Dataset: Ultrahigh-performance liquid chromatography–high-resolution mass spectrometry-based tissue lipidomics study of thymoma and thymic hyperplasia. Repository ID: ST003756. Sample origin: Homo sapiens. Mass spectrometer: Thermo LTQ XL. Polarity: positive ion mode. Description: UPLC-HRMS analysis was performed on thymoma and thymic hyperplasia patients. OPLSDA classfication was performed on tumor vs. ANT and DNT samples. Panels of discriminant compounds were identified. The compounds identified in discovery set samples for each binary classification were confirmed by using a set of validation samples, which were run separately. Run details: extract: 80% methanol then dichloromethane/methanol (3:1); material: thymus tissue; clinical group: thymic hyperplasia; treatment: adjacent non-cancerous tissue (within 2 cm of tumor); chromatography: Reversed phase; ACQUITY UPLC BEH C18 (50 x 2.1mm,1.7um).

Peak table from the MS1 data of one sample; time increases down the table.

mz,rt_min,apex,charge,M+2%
196.811,11.08,6.1e3,-,-
267.982,11.10,1.1e4,-,-
436.341,11.14,6.5e4,-,-
134.986,11.14,8.5e3,-,-
782.566,11.14,5.3e3,-,-
175.163,11.14,4.8e3,-,-
732.552,11.16,2.2e4,-,-
141.113,11.16,1.0e4,-,-
696.574,11.19,3.7e3,1,-
139.122,11.21,2.8e4,-,-
663.475,11.21,4.4e3,-,-
638.597,11.21,3.8e3,-,-
143.154,11.23,1.2e4,-,-
157.133,11.23,1.1e4,-,-
724.606,11.25,1.4e4,1,11
1080.737,11.25,5.1e3,1,-
111.091,11.27,5.4e4,-,-
478.291,11.27,3.4e4,-,-
615.493,11.27,1.2e4,1,-
631.468,11.32,5.0e3,1,-
479.294,11.32,5.0e3,-,-
384.934,11.36,8.6e3,-,-
641.509,11.38,1.2e4,1,-
240.180,11.38,6.1e3,-,-
750.621,11.38,5.6e3,-,-
218.211,11.38,3.9e3,-,-
688.606,11.40,7.9e3,1,-
657.483,11.40,4.8e3,1,-
104.106,11.45,1.8e4,-,-
460.267,11.45,8.7e3,-,-
704.557,11.47,1.1e4,-,-
780.587,11.47,9.0e3,-,-
1106.751,11.47,5.5e3,1,-
159.149,11.47,5.3e3,-,-
754.572,11.49,1.6e4,1,-
168.123,11.49,7.0e3,-,-
374.361,11.49,4.3e3,-,-
167.154,11.49,3.8e3,-,-
705.560,11.55,4.9e3,1,-
781.590,11.55,4.8e3,-,-
196.807,11.56,6.8e3,-,-
704.578,11.56,4.7e3,-,-
730.560,11.56,3.9e3,-,-
729.560,11.62,2.6e4,-,-
763.628,11.62,4.4e3,-,-
762.572,11.65,1.0e4,1,-
784.581,11.65,5.5e3,1,-
566.549,11.67,3.9e4,1,7
611.606,11.69,1.2e4,1,-
781.616,11.69,4.2e3,-,-
878.566,11.69,3.7e3,-,-
759.586,11.71,4.5e3,-,-
759.689,11.71,4.2e3,-,-
196.811,11.74,7.4e3,-,-
761.662,11.74,3.8e3,-,-
829.597,11.76,8.0e3,1,-
758.569,11.76,5.2e3,1,-
760.607,11.76,4.0e3,-,-
198.691,11.78,5.4e3,-,-
788.560,11.79,1.7e4,1,-
198.684,11.79,5.9e3,-,-
788.383,11.79,4.7e3,-,-
429.135,11.79,4.5e3,-,-
600.517,11.79,4.0e3,-,-
804.571,11.79,3.8e3,-,-
788.536,11.81,1.4e4,-,-
789.669,11.81,8.4e3,-,-
788.353,11.81,4.3e3,2,-
788.691,11.83,2.0e4,1,-
762.641,11.83,1.4e4,1,-
788.493,11.83,1.1e4,-,-
864.643,11.83,5.5e3,-,-
789.743,11.83,5.3e3,-,-
629.553,11.83,5.0e3,-,-
196.819,11.84,1.0e4,-,-
273.493,11.84,8.0e3,-,-
1073.305,11.84,3.9e3,-,-
904.581,11.86,1.6e4,1,-
197.156,11.86,1.2e4,-,-
196.813,11.86,1.0e4,-,-
789.549,11.86,9.6e3,-,-
876.586,11.86,6.8e3,1,-
788.376,11.86,4.7e3,3,-
944.574,11.86,4.6e3,-,-
788.331,11.86,4.3e3,2,-
791.192,11.86,4.2e3,-,-
197.282,11.86,3.7e3,-,-
881.628,11.88,5.9e3,1,-
197.407,11.88,5.3e3,-,-
972.569,11.88,5.1e3,1,-
787.615,11.88,4.4e3,-,-
794.749,11.88,3.9e3,-,-
810.595,11.89,2.7e4,-,-
788.666,11.89,2.5e4,1,28
198.688,11.89,6.1e3,-,-
788.423,11.89,5.6e3,3,-
788.817,11.89,5.0e3,-,-
788.413,11.89,4.8e3,3,-
788.826,11.89,4.0e3,-,-
1038.561,11.89,3.7e3,-,-
788.704,11.91,1.3e4,1,-
788.452,11.91,7.4e3,3,-
789.539,11.91,7.3e3,-,-
790.588,11.91,5.6e3,-,-
788.471,11.91,5.5e3,3,-
788.934,11.91,4.5e3,2,-
918.685,11.91,4.4e3,-,-
787.602,11.91,4.3e3,-,-
788.300,11.91,4.1e3,-,-
838.628,11.93,1.7e4,1,15
798.632,11.93,5.2e3,-,-
789.728,11.93,4.1e3,1,-
788.548,11.95,2.2e4,-,-
770.569,11.95,1.7e4,1,12
811.598,11.95,1.1e4,-,-
788.514,11.95,8.9e3,1,-
811.643,11.95,7.8e3,1,-
790.874,11.95,4.6e3,-,-
788.310,11.95,4.5e3,-,-
788.918,11.95,3.8e3,-,-
788.830,11.95,3.8e3,-,-
788.439,11.95,3.7e3,2,-
592.564,11.96,1.7e4,1,-
626.533,11.96,1.6e4,1,-
198.687,11.96,5.7e3,-,-
637.622,11.98,7.0e3,-,-
734.604,11.98,5.1e3,-,-
788.724,12.00,8.8e3,-,-
654.565,12.01,4.5e4,1,8
789.563,12.01,5.8e3,-,-
786.617,12.01,3.7e3,-,-
787.660,12.03,4.5e4,-,-
792.637,12.03,5.7e3,-,-
855.613,12.03,5.2e3,1,-
788.641,12.05,3.8e4,1,-
789.585,12.05,1.6e4,-,-
790.598,12.05,5.5e3,-,-
785.687,12.05,5.4e3,-,-
102.125,12.05,3.7e3,-,-
788.705,12.07,5.7e3,-,-
785.624,12.07,4.6e3,-,-
811.606,12.07,3.8e3,-,-
788.551,12.10,8.1e3,-,-
663.572,12.10,3.7e3,-,-
730.573,12.12,1.1e4,1,-
690.600,12.12,9.8e3,1,-
196.813,12.12,7.3e3,-,-
579.588,12.12,5.7e3,-,-
662.569,12.15,7.1e3,-,-
666.616,12.17,1.3e4,1,-
578.585,12.17,1.3e4,-,-
644.595,12.17,5.7e3,1,-
788.590,12.21,8.5e3,-,-
283.018,12.21,5.9e3,-,-
132.101,12.26,5.9e4,-,-
594.579,12.26,5.7e3,1,-
628.548,12.28,9.9e3,-,-
647.614,12.34,2.8e4,1,-
840.644,12.34,6.5e3,-,-
186.043,12.36,1.0e4,-,-
837.681,12.36,4.7e3,-,-
789.597,12.36,3.8e3,-,-
115.122,12.37,7.1e4,-,-
325.219,12.37,4.4e3,-,-
184.180,12.39,1.5e4,-,-
151.096,12.39,6.6e3,-,-
572.488,12.39,3.9e3,-,-
145.169,12.41,6.5e4,-,-
100.111,12.41,2.2e4,-,-
131.117,12.41,4.6e3,-,-
130.158,12.43,2.3e4,-,-
143.154,12.43,1.4e4,-,-
196.154,12.43,4.7e3,-,-
720.551,12.47,5.4e3,-,-
652.549,12.49,3.1e4,1,-
196.809,12.49,4.9e3,-,-
115.122,12.53,7.0e4,-,-
156.149,12.53,5.0e3,-,-
102.129,12.53,4.0e3,-,-
139.050,12.54,4.1e3,-,-
145.169,12.56,6.7e4,-,-
622.601,12.56,4.0e3,-,-
823.600,12.56,3.7e3,-,-
682.586,12.58,9.6e3,1,-
822.597,12.62,5.3e3,-,-
610.622,12.62,4.0e3,-,-
115.122,12.66,6.4e4,-,-
772.583,12.66,3.6e4,1,-
776.613,12.66,1.0e4,1,18
196.812,12.66,6.5e3,-,-
746.601,12.67,1.3e4,1,12
950.509,12.69,7.9e3,-,-
275.277,12.69,4.4e3,-,-
102.129,12.69,4.2e3,-,-
198.692,12.69,3.9e3,-,-
791.625,12.71,2.0e4,1,10
768.548,12.71,1.8e4,1,-
643.632,12.71,9.1e3,-,-
796.581,12.71,9.1e3,-,-
196.809,12.71,6.1e3,-,-
